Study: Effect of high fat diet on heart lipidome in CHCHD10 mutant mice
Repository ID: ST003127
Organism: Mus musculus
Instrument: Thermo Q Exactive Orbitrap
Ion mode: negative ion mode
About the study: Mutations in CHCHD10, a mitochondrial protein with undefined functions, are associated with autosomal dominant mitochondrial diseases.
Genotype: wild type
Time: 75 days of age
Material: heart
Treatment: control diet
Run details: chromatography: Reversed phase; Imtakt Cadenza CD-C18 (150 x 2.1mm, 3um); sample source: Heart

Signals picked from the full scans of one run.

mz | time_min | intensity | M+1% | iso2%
963.6327 | 6.55 | 4.5e4 | - | -
563.2723 | 6.56 | 3.5e5 | 23 | -
614.2687 | 6.56 | 2.4e5 | 26 | -
576.2717 | 6.56 | 1.7e5 | 28 | -
957.5926 | 6.56 | 1.7e5 | - | -
536.2530 | 6.56 | 8.5e4 | - | -
630.2412 | 6.56 | 5.3e4 | - | -
578.2190 | 6.56 | 4.4e4 | - | -
598.2532 | 6.58 | 1.0e5 | 43 | -
631.2613 | 6.58 | 7.5e4 | - | -
682.2562 | 6.58 | 7.0e4 | - | -
579.2463 | 6.58 | 6.3e4 | - | -
1084.5973 | 6.58 | 4.4e4 | - | -
1107.6478 | 6.60 | 1.4e5 | 45 | -
464.3152 | 6.60 | 1.3e5 | 29 | -
751.2708 | 6.60 | 7.5e4 | - | -
964.6765 | 6.60 | 7.0e4 | 46 | -
957.6358 | 6.60 | 5.7e4 | - | -
514.3068 | 6.60 | 5.4e4 | - | -
667.3085 | 6.62 | 5.4e5 | 33 | 9
592.3243 | 6.62 | 2.0e5 | 29 | -
684.2991 | 6.62 | 1.9e5 | 24 | 9
645.3356 | 6.62 | 1.6e5 | 36 | -
594.3444 | 6.62 | 9.2e4 | 43 | -
1085.6661 | 6.62 | 6.6e4 | - | -
1100.6037 | 6.62 | 6.4e4 | 86 | -
657.2795 | 6.62 | 6.1e4 | - | -
437.2465 | 6.62 | 6.0e4 | - | -
752.2856 | 6.62 | 5.5e4 | - | -
797.2652 | 6.62 | 5.0e4 | - | -
1199.6490 | 6.62 | 5.0e4 | - | -
576.3083 | 6.62 | 4.9e4 | - | -
697.3573 | 6.62 | 4.7e4 | - | -
735.2960 | 6.64 | 1.7e5 | 38 | 15
695.4290 | 6.64 | 9.0e4 | 41 | -
719.2795 | 6.64 | 8.7e4 | 27 | -
729.2779 | 6.64 | 6.8e4 | 38 | -
699.2484 | 6.64 | 5.4e4 | - | -
660.3116 | 6.64 | 5.1e4 | 31 | -
595.3201 | 6.68 | 1.3e5 | 33 | -
557.3637 | 6.68 | 4.9e4 | 40 | -
681.2974 | 6.70 | 1.9e5 | 44 | -
671.2686 | 6.70 | 1.4e5 | 38 | 27
459.2947 | 6.72 | 2.6e5 | 28 | -
390.2691 | 6.76 | 5.2e5 | 22 | 5
550.3525 | 6.76 | 1.8e5 | 28 | 5
521.2833 | 6.76 | 7.5e4 | 28 | 39
475.2466 | 6.76 | 4.5e4 | 24 | -
526.3525 | 6.78 | 3.9e5 | 28 | 4
621.3360 | 6.78 | 3.7e5 | 51 | 14
548.3025 | 6.78 | 2.0e5 | 32 | 6
504.3105 | 6.78 | 9.1e4 | 23 | -
571.3378 | 6.78 | 4.5e4 | 39 | -
620.3597 | 6.84 | 9.2e4 | 35 | -
521.2619 | 6.91 | 3.1e5 | 23 | -
572.2592 | 6.91 | 2.3e5 | 27 | 7
552.3681 | 6.91 | 1.4e5 | 32 | -
534.2616 | 6.91 | 1.1e5 | 22 | -
566.2421 | 6.91 | 8.0e4 | 25 | -
640.2471 | 6.91 | 8.0e4 | 32 | -
589.2508 | 6.91 | 7.6e4 | 29 | -
520.2457 | 6.91 | 7.1e4 | - | -
580.3630 | 6.91 | 5.7e4 | 31 | -
895.5581 | 6.91 | 5.3e4 | 53 | -
579.2925 | 6.93 | 9.7e4 | 37 | -
556.2438 | 6.93 | 9.6e4 | 25 | -
494.2428 | 6.93 | 9.1e4 | 22 | 33
873.5756 | 6.93 | 6.7e4 | 56 | -
634.2298 | 6.93 | 6.4e4 | 28 | -
588.2332 | 6.93 | 5.1e4 | - | -
694.4314 | 6.93 | 4.8e4 | - | -
596.2836 | 6.93 | 4.6e4 | 28 | -
647.3516 | 7.01 | 1.1e5 | 39 | 9
574.3179 | 7.03 | 1.6e5 | 30 | -
547.2994 | 7.03 | 5.1e4 | - | -
466.2945 | 7.05 | 2.8e5 | 26 | 4
530.2873 | 7.07 | 3.1e5 | 23 | 6
547.2783 | 7.07 | 1.3e5 | 25 | -
598.2750 | 7.07 | 1.1e5 | 32 | -
438.3008 | 7.07 | 6.1e4 | 25 | -
560.2778 | 7.07 | 5.1e4 | 28 | -
271.2285 | 7.17 | 2.4e5 | 20 | -
636.3512 | 7.17 | 1.3e5 | 30 | 6
585.3531 | 7.17 | 7.9e4 | 31 | -
704.3385 | 7.17 | 4.6e4 | - | -
550.3181 | 7.23 | 1.7e5 | 28 | -
523.2988 | 7.23 | 6.2e4 | - | -
613.3375 | 7.25 | 5.2e4 | 33 | -
594.3792 | 7.27 | 1.1e5 | 41 | -
371.2922 | 7.32 | 6.0e4 | 19 | -
626.3492 | 7.34 | 1.5e5 | 37 | 9
670.3304 | 7.42 | 4.9e4 | - | -
576.3330 | 7.44 | 1.7e5 | 38 | -
694.3079 | 7.44 | 1.4e5 | - | -
756.3087 | 7.44 | 1.3e5 | - | -
834.2954 | 7.44 | 1.3e5 | - | -
549.3138 | 7.44 | 9.7e4 | - | -
382.2213 | 7.44 | 8.8e4 | - | -
450.2997 | 7.44 | 5.5e4 | - | -
656.3778 | 7.44 | 5.5e4 | - | -
805.2902 | 7.44 | 5.0e4 | - | -
639.3589 | 7.44 | 4.8e4 | - | -
489.3128 | 7.44 | 4.8e4 | - | -
684.3335 | 7.44 | 4.7e4 | - | -
653.3415 | 7.46 | 4.6e5 | - | -
652.3237 | 7.46 | 4.1e5 | - | -
688.3209 | 7.46 | 2.8e5 | - | -
772.3244 | 7.46 | 2.5e5 | - | -
720.3112 | 7.46 | 2.4e5 | - | -
682.3421 | 7.46 | 1.6e5 | - | -
788.2987 | 7.46 | 1.1e5 | - | -
365.2309 | 7.46 | 9.3e4 | - | -
1289.6672 | 7.46 | 8.3e4 | 70 | 27
705.3103 | 7.46 | 7.4e4 | - | -
568.0034 | 7.46 | 7.2e4 | - | -
678.2922 | 7.46 | 6.0e4 | - | -
513.3376 | 7.46 | 5.3e4 | - | -
612.3514 | 7.46 | 4.9e4 | - | -
715.3115 | 7.46 | 4.7e4 | - | -
727.3383 | 7.46 | 4.6e4 | - | -
1363.6772 | 7.46 | 4.3e4 | - | -
626.3209 | 7.48 | 3.4e5 | 43 | -
1176.7013 | 7.48 | 2.3e5 | 71 | 19
766.3079 | 7.48 | 2.2e5 | 39 | -
1081.6972 | 7.48 | 2.1e5 | 59 | 49
1244.6886 | 7.48 | 1.4e5 | 59 | -
1221.6823 | 7.48 | 1.1e5 | 84 | -
1243.6717 | 7.48 | 1.0e5 | - | -
1003.6737 | 7.48 | 9.9e4 | - | -
709.4414 | 7.48 | 9.3e4 | - | -
668.2874 | 7.48 | 7.8e4 | - | -
568.7149 | 7.48 | 7.7e4 | - | -
736.2770 | 7.48 | 7.5e4 | - | -
283.2640 | 7.48 | 7.5e4 | - | -
869.4198 | 7.48 | 6.5e4 | - | -
1206.6976 | 7.48 | 6.2e4 | - | -
1166.9908 | 7.48 | 5.2e4 | - | -
784.2802 | 7.48 | 4.9e4 | - | -
1108.7162 | 7.50 | 3.6e5 | 70 | 27
1227.7007 | 7.50 | 3.0e5 | 72 | 22
1143.6954 | 7.50 | 1.7e5 | 57 | 28
1211.6866 | 7.50 | 1.0e5 | 66 | -
612.3887 | 7.50 | 8.3e4 | 55 | -
1312.6731 | 7.50 | 7.9e4 | - | -
840.3129 | 7.50 | 7.5e4 | 34 | -
1190.6410 | 7.50 | 7.2e4 | - | -
1166.6713 | 7.50 | 7.0e4 | - | -
294.1789 | 7.50 | 6.1e4 | - | -
835.3007 | 7.50 | 5.0e4 | - | -
709.2904 | 7.50 | 4.8e4 | - | -
698.3201 | 7.51 | 4.1e5 | 34 | 7
713.2842 | 7.51 | 2.0e5 | 69 | -
716.2920 | 7.51 | 1.9e5 | 52 | 35
271.2279 | 7.51 | 1.6e5 | - | -
1175.6865 | 7.51 | 1.1e5 | - | -
781.2727 | 7.51 | 1.1e5 | 63 | -
1149.6843 | 7.51 | 1.1e5 | 60 | 63
773.3282 | 7.51 | 1.0e5 | - | -
706.3429 | 7.51 | 9.1e4 | - | -
755.2967 | 7.51 | 8.8e4 | - | -
1295.6888 | 7.51 | 8.7e4 | 63 | -
548.2973 | 7.51 | 7.9e4 | - | -
643.3119 | 7.51 | 7.9e4 | - | -
1217.6705 | 7.51 | 7.0e4 | - | -
710.2883 | 7.51 | 6.1e4 | - | -
834.5311 | 7.51 | 6.1e4 | 34 | -
851.2825 | 7.51 | 6.0e4 | - | -
695.3113 | 7.51 | 5.9e4 | - | -
750.3291 | 7.51 | 5.7e4 | - | -
777.4295 | 7.51 | 5.2e4 | - | -
763.2672 | 7.51 | 5.1e4 | - | -
669.3148 | 7.51 | 4.9e4 | - | -
1258.6305 | 7.51 | 4.8e4 | - | -
777.2773 | 7.51 | 4.7e4 | - | -
721.3292 | 7.53 | 1.9e5 | 40 | -
654.3449 | 7.53 | 1.6e5 | 22 | -
789.3139 | 7.53 | 1.0e5 | - | -
628.3164 | 7.53 | 1.0e5 | - | -
667.3761 | 7.53 | 7.9e4 | - | -
669.4096 | 7.53 | 7.3e4 | - | -
738.2757 | 7.53 | 7.1e4 | - | -
783.2972 | 7.53 | 6.7e4 | - | -
221.1543 | 7.53 | 5.8e4 | - | -
711.2981 | 7.53 | 5.7e4 | - | -
849.2602 | 7.53 | 4.3e4 | - | -
621.3358 | 7.55 | 4.8e5 | 35 | -
594.3780 | 7.55 | 4.7e5 | 41 | 10
611.3682 | 7.55 | 6.0e4 | - | -
856.2870 | 7.55 | 4.5e4 | - | -
689.3234 | 7.57 | 9.0e4 | 40 | -
737.3024 | 7.57 | 5.8e4 | - | -
850.2678 | 7.57 | 5.3e4 | - | -
762.2964 | 7.57 | 5.2e4 | - | -
902.2840 | 7.57 | 4.8e4 | - | -
506.3248 | 7.59 | 6.7e4 | 34 | -
662.3654 | 7.59 | 5.0e4 | - | -
647.3506 | 7.61 | 5.5e5 | 39 | 8
620.1048 | 7.63 | 4.8e5 | 38 | 19
603.1145 | 7.63 | 1.7e5 | 34 | 20
513.0641 | 7.63 | 1.6e5 | 28 | -
593.0855 | 7.63 | 1.3e5 | 34 | 45
450.2996 | 7.63 | 1.2e5 | 27 | -
671.1017 | 7.63 | 8.3e4 | 33 | 15
715.3381 | 7.65 | 5.4e4 | 34 | -
602.3488 | 7.73 | 8.5e4 | 28 | -
323.2594 | 7.73 | 7.3e4 | 25 | -
564.3320 | 7.73 | 4.8e4 | - | -
736.2438 | 7.75 | 5.4e4 | - | -
769.2491 | 7.75 | 4.8e4 | 29 | -
633.2769 | 7.77 | 2.8e5 | 34 | -
1003.6743 | 7.77 | 1.8e5 | 55 | 18
606.2561 | 7.77 | 1.3e5 | 28 | -
984.1507 | 7.77 | 1.1e5 | - | -
701.2636 | 7.77 | 9.8e4 | 36 | -
1103.5687 | 7.77 | 9.7e4 | 51 | -
685.2457 | 7.77 | 7.0e4 | - | -
761.2074 | 7.77 | 5.0e4 | - | -
662.2764 | 7.77 | 4.9e4 | - | -
689.2257 | 7.77 | 4.5e4 | - | -
762.2132 | 7.77 | 4.4e4 | - | -
1135.5583 | 7.77 | 4.3e4 | - | -
578.2873 | 7.79 | 5.1e5 | 26 | 7
610.2677 | 7.79 | 4.2e5 | 33 | 3
600.2693 | 7.79 | 3.9e5 | 26 | -
684.2727 | 7.79 | 2.8e5 | 29 | -
1051.5966 | 7.79 | 2.7e5 | 78 | 23
1068.5849 | 7.79 | 2.4e5 | 32 | 20
678.2557 | 7.79 | 2.3e5 | 33 | -
231.9317 | 7.79 | 1.9e5 | - | -
621.2378 | 7.79 | 1.8e5 | 41 | -
581.2614 | 7.79 | 1.5e5 | 38 | -
283.2636 | 7.79 | 1.2e5 | 26 | -
1486.9060 | 7.79 | 1.2e5 | 80 | 33
625.2301 | 7.79 | 1.1e5 | 55 | -
746.2427 | 7.79 | 1.1e5 | 34 | -
668.2561 | 7.79 | 1.1e5 | - | -
1119.5862 | 7.79 | 1.0e5 | 54 | -
1113.5675 | 7.79 | 1.0e5 | 36 | -
628.2400 | 7.79 | 9.5e4 | - | -
1442.9403 | 7.79 | 8.3e4 | - | -
594.2899 | 7.79 | 7.8e4 | 45 | -
1041.5681 | 7.79 | 7.7e4 | 51 | 46
1046.6023 | 7.79 | 7.7e4 | 67 | -
1067.5705 | 7.79 | 7.3e4 | - | -
627.2594 | 7.79 | 6.9e4 | 31 | -
570.2796 | 7.79 | 6.7e4 | - | -
827.3729 | 7.79 | 6.4e4 | - | -
1084.5581 | 7.79 | 4.8e4 | - | -
489.3126 | 7.79 | 4.7e4 | - | -
538.2683 | 7.81 | 4.1e5 | 22 | 26
564.2706 | 7.81 | 3.3e5 | - | -
632.2585 | 7.81 | 2.3e5 | - | -
580.2345 | 7.81 | 2.1e5 | 28 | 34
1081.5857 | 7.81 | 1.6e5 | 48 | -
999.5831 | 7.81 | 1.6e5 | 49 | 28
1464.9253 | 7.81 | 1.5e5 | - | -
700.2459 | 7.81 | 1.0e5 | - | -
543.3054 | 7.81 | 9.5e4 | 18 | -
1045.5797 | 7.81 | 8.9e4 | - | -
1014.5381 | 7.81 | 8.8e4 | 48 | -
650.2664 | 7.81 | 8.2e4 | - | -
752.2598 | 7.81 | 8.1e4 | - | -
554.2423 | 7.81 | 7.5e4 | - | -
544.2801 | 7.81 | 7.0e4 | - | -
674.2432 | 7.81 | 6.6e4 | - | -
623.2457 | 7.81 | 6.3e4 | - | -
480.0282 | 7.81 | 6.1e4 | 45 | -
648.2219 | 7.81 | 6.1e4 | - | -
1136.5697 | 7.81 | 5.6e4 | 46 | -
630.2366 | 7.81 | 5.5e4 | - | -
1062.5715 | 7.81 | 5.3e4 | - | -
1181.5554 | 7.81 | 4.9e4 | - | -
480.5800 | 7.81 | 4.9e4 | - | -
1187.5717 | 7.81 | 4.9e4 | - | -
1071.6607 | 7.81 | 4.8e4 | 98 | -
695.2460 | 7.81 | 4.6e4 | - | -
693.2197 | 7.83 | 8.4e4 | 67 | -
650.2235 | 7.83 | 7.5e4 | 35 | -
649.2491 | 7.83 | 6.6e4 | - | -
605.1752 | 7.83 | 5.4e4 | 30 | 64
768.2336 | 7.85 | 4.9e4 | - | -
506.3253 | 7.87 | 4.0e5 | 26 | -
574.3135 | 7.87 | 6.4e4 | - | -
473.3071 | 7.87 | 5.7e4 | - | -
514.1669 | 7.93 | 7.6e4 | 30 | -
475.1637 | 7.95 | 4.5e4 | 40 | -
457.1917 | 7.95 | 4.3e4 | 25 | -
582.3789 | 7.99 | 7.9e4 | 28 | -
623.3517 | 8.06 | 2.4e5 | 33 | 7
552.3685 | 8.06 | 6.9e4 | 33 | -
649.3675 | 8.08 | 4.7e5 | 35 | 8
717.3554 | 8.10 | 5.3e4 | - | -
576.3339 | 8.22 | 1.0e5 | 29 | -
582.3791 | 8.28 | 4.6e5 | 31 | 6
500.2092 | 8.28 | 4.3e4 | 26 | -
554.3840 | 8.30 | 5.8e4 | 34 | -
602.3496 | 8.36 | 2.8e5 | 33 | 5
575.3305 | 8.36 | 1.0e5 | - | -
675.3831 | 8.36 | 6.7e4 | 34 | -
585.3582 | 8.36 | 5.7e4 | 42 | -
494.3264 | 8.36 | 5.7e4 | 29 | -
388.2117 | 8.36 | 4.4e4 | - | -
946.3517 | 8.38 | 2.7e5 | 61 | 21
451.1646 | 8.38 | 1.0e5 | 27 | 41
929.3618 | 8.38 | 9.6e4 | 54 | 23
433.1915 | 8.38 | 6.3e4 | 24 | -
919.3327 | 8.38 | 5.5e4 | 56 | 46
558.1548 | 8.38 | 4.8e4 | 34 | -
709.4001 | 8.38 | 4.6e4 | 55 | 46
473.2835 | 8.38 | 4.4e4 | - | -
490.1673 | 8.41 | 1.0e5 | 30 | -
494.1618 | 8.41 | 4.8e4 | - | -
449.1641 | 8.41 | 4.7e4 | 31 | -
522.2742 | 8.49 | 5.5e4 | 21 | 36
562.2934 | 8.49 | 5.1e4 | 38 | -
532.3031 | 8.51 | 3.7e5 | 29 | 6
549.2939 | 8.51 | 1.7e5 | 27 | -
600.2910 | 8.51 | 1.5e5 | 28 | 5
668.2791 | 8.51 | 5.5e4 | 29 | -
594.2743 | 8.51 | 5.4e4 | 27 | -
584.2762 | 8.51 | 5.2e4 | - | -
617.2822 | 8.53 | 6.0e4 | 23 | -
490.3313 | 8.55 | 7.0e4 | 32 | -
485.0699 | 8.59 | 5.4e4 | 22 | -
713.1322 | 8.61 | 4.5e4 | 43 | 23
776.1280 | 8.63 | 6.7e4 | 43 | 24
494.3264 | 8.65 | 2.5e5 | 29 | 5
466.3318 | 8.74 | 6.3e4 | 34 | -
236.1059 | 8.76 | 5.2e4 | 22 | -
293.1765 | 8.78 | 2.3e5 | 18 | -
379.1584 | 8.78 | 1.3e5 | 22 | -
481.3336 | 8.78 | 1.0e5 | 35 | -
466.1673 | 8.78 | 1.0e5 | 32 | -
534.1551 | 8.78 | 7.4e4 | 34 | -
797.1149 | 8.78 | 7.2e4 | 41 | -
457.1142 | 8.78 | 5.9e4 | 20 | 40
364.2117 | 8.78 | 5.7e4 | 19 | -
827.1095 | 8.78 | 5.6e4 | - | -
427.1643 | 8.78 | 5.1e4 | 24 | 42
650.9509 | 8.78 | 5.0e4 | 49 | 34
440.0753 | 8.78 | 4.9e4 | - | -
242.9438 | 8.78 | 4.6e4 | - | -
455.1137 | 8.78 | 4.5e4 | - | -
279.2334 | 8.80 | 3.4e5 | 18 | -
398.1328 | 8.80 | 7.4e4 | 25 | 34
265.1485 | 8.80 | 6.1e4 | - | -
363.2106 | 8.80 | 5.6e4 | - | -
995.1946 | 8.82 | 5.4e4 | 30 | -
473.2837 | 8.82 | 5.1e4 | 34 | -
1012.1852 | 8.82 | 5.0e4 | 42 | -
578.3495 | 8.84 | 2.0e5 | 30 | -
299.2597 | 8.84 | 1.7e5 | 19 | -
551.3303 | 8.84 | 7.6e4 | 32 | 38
561.3593 | 8.84 | 4.6e4 | 40 | -
596.3950 | 8.90 | 4.5e4 | 49 | -
604.3655 | 8.96 | 2.4e5 | 33 | 8
825.1102 | 8.96 | 2.0e5 | 50 | -
799.1113 | 8.96 | 5.3e4 | 45 | 22
842.1000 | 8.98 | 2.5e5 | 44 | 27
577.3463 | 8.98 | 8.9e4 | - | -
587.3751 | 8.98 | 6.1e4 | 36 | -
325.2755 | 9.05 | 8.7e4 | 29 | -
329.2493 | 9.13 | 2.0e5 | 25 | -
675.3827 | 9.15 | 4.9e4 | 49 | -
649.3673 | 9.17 | 8.9e4 | 35 | 10
664.3825 | 9.17 | 6.6e4 | 38 | -
596.3947 | 9.19 | 4.4e5 | 33 | 6
923.5080 | 9.23 | 3.2e5 | 51 | 15
945.4899 | 9.23 | 7.4e4 | 57 | -
630.3805 | 9.28 | 5.3e4 | 31 | -
305.2489 | 9.30 | 4.8e4 | - | -
550.2830 | 9.32 | 5.7e5 | 29 | 4
533.2925 | 9.32 | 5.1e5 | 33 | 4
601.2804 | 9.32 | 1.6e5 | 44 | 7
523.2635 | 9.32 | 8.8e4 | 25 | 33
669.2680 | 9.32 | 7.4e4 | 25 | -
618.2722 | 9.32 | 7.3e4 | 23 | -
549.2667 | 9.32 | 5.5e4 | - | -
595.2633 | 9.32 | 5.4e4 | 37 | -
563.2829 | 9.32 | 5.0e4 | 27 | -
663.2507 | 9.34 | 5.4e4 | 38 | -
585.2648 | 9.34 | 5.0e4 | 29 | -
923.5084 | 9.53 | 3.6e5 | 50 | 16
945.4903 | 9.53 | 8.9e4 | 55 | -
736.5212 | 9.61 | 5.2e5 | 44 | 14
508.3417 | 9.61 | 1.1e5 | 26 | 7
804.5091 | 9.61 | 5.2e4 | 46 | -
677.3988 | 9.78 | 1.2e5 | 35 | -
651.3831 | 9.80 | 1.0e5 | 33 | 8
467.3211 | 9.82 | 1.0e5 | 35 | -
1013.4777 | 9.82 | 4.4e4 | 51 | 17
945.4900 | 9.84 | 1.8e5 | 48 | 15
479.3211 | 9.86 | 6.6e4 | 29 | -
866.5576 | 10.09 | 6.9e4 | 59 | -
604.3653 | 10.14 | 5.1e4 | 28 | -
630.3810 | 10.18 | 7.3e4 | 37 | -
510.1548 | 10.18 | 5.5e4 | 32 | -
255.2335 | 10.22 | 9.0e4 | 20 | -
355.1590 | 10.22 | 8.8e4 | 15 | -
1023.2263 | 10.22 | 6.0e4 | 34 | -
